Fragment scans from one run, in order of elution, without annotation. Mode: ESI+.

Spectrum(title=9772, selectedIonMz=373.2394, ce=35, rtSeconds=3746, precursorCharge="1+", mz=[156.9662, 175.2278, 176.9482, 183.1424, 215.1859, 231.0557, 293.2298, 297.3094, 311.3808, 313.1796, 327.2341, 337.3249, 343.9561, 345.0038, 347.1505, 355.2159, 356.1588, 366.9220], height=[44, 74, 35, 27, 44, 36, 77, 52, 58, 65, 37, 82, 40, 142, 69, 999, 27, 66])

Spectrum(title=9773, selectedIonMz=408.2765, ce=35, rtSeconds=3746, mz=[150.9734, 256.7675, 278.2223, 283.8470, 287.1428, 310.2936, 327.6917, 341.3328, 343.3030, 358.9380, 373.2895, 390.2913, 391.2870], height=[93, 109, 196, 84, 234, 158, 389, 289, 165, 366, 272, 999, 649])

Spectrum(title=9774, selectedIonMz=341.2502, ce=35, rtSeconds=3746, mz=[123.1223, 125.0434, 135.1231, 147.1254, 159.0762, 177.1778, 211.0258, 223.1994, 239.2556, 241.1222, 243.2286, 247.2706, 279.0471, 282.0816, 283.1847, 297.3300, 299.9550, 323.3734], height=[16, 24, 15, 17, 11, 70, 25, 17, 55, 11, 28, 83, 27, 12, 11, 25, 23, 999])

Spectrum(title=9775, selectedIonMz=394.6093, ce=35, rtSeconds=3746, mz=[141.0149, 167.0596, 187.9220, 222.9684, 225.2228, 227.0517, 229.2635, 244.8643, 294.1220, 325.3145, 337.1111, 349.2762, 351.0020, 363.3420, 366.9660, 376.1730, 377.2495], height=[36, 206, 64, 99, 60, 108, 144, 124, 116, 248, 246, 41, 65, 66, 445, 310, 999])

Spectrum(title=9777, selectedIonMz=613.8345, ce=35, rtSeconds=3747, mz=[265.1183, 399.1632, 508.1048, 552.1995], height=[115, 999, 170, 194])

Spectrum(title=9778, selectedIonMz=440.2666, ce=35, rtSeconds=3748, mz=[366.7354, 384.1491, 390.8603, 399.4008, 404.9187, 413.4835, 422.2109, 423.1190, 431.0810], height=[192, 141, 261, 521, 935, 206, 999, 167, 433])

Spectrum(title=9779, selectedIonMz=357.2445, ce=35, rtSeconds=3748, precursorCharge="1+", mz=[149.0321, 152.1282, 164.1415, 174.1169, 251.3130, 265.2189, 272.3284, 292.1801, 294.3604, 313.1094, 317.3175, 318.2191, 335.8860, 339.4059, 340.2492, 341.2583, 342.2786, 343.2086], height=[14, 20, 53, 88, 132, 251, 28, 20, 77, 114, 49, 145, 27, 16, 48, 999, 44, 39])

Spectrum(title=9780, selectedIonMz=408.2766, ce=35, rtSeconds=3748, mz=[177.0757, 323.1761, 364.0595, 390.1176, 390.7873, 391.4728], height=[145, 253, 452, 999, 417, 85])

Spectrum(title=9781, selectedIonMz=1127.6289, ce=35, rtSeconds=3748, mz=[909.2024, 1091.1719], height=[771, 999])

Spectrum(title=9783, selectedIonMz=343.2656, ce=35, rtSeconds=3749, mz=[243.2919, 302.0344, 305.3138, 307.3639, 320.0024, 325.2408, 326.1326], height=[25, 14, 11, 60, 14, 999, 16])

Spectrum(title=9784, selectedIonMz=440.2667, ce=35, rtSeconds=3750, mz=[155.0384, 177.1702, 299.0845, 391.3144, 403.8916, 422.2550], height=[485, 523, 999, 269, 351, 290])

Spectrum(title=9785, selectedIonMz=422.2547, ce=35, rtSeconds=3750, mz=[257.1646, 268.1063, 314.1263, 359.3594, 372.8817, 386.9414, 390.7104, 404.7055], height=[545, 115, 228, 532, 145, 999, 248, 187])

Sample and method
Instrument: LTQ-FT (Thermo Fisher Scientific)
Sample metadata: blank injection
Study: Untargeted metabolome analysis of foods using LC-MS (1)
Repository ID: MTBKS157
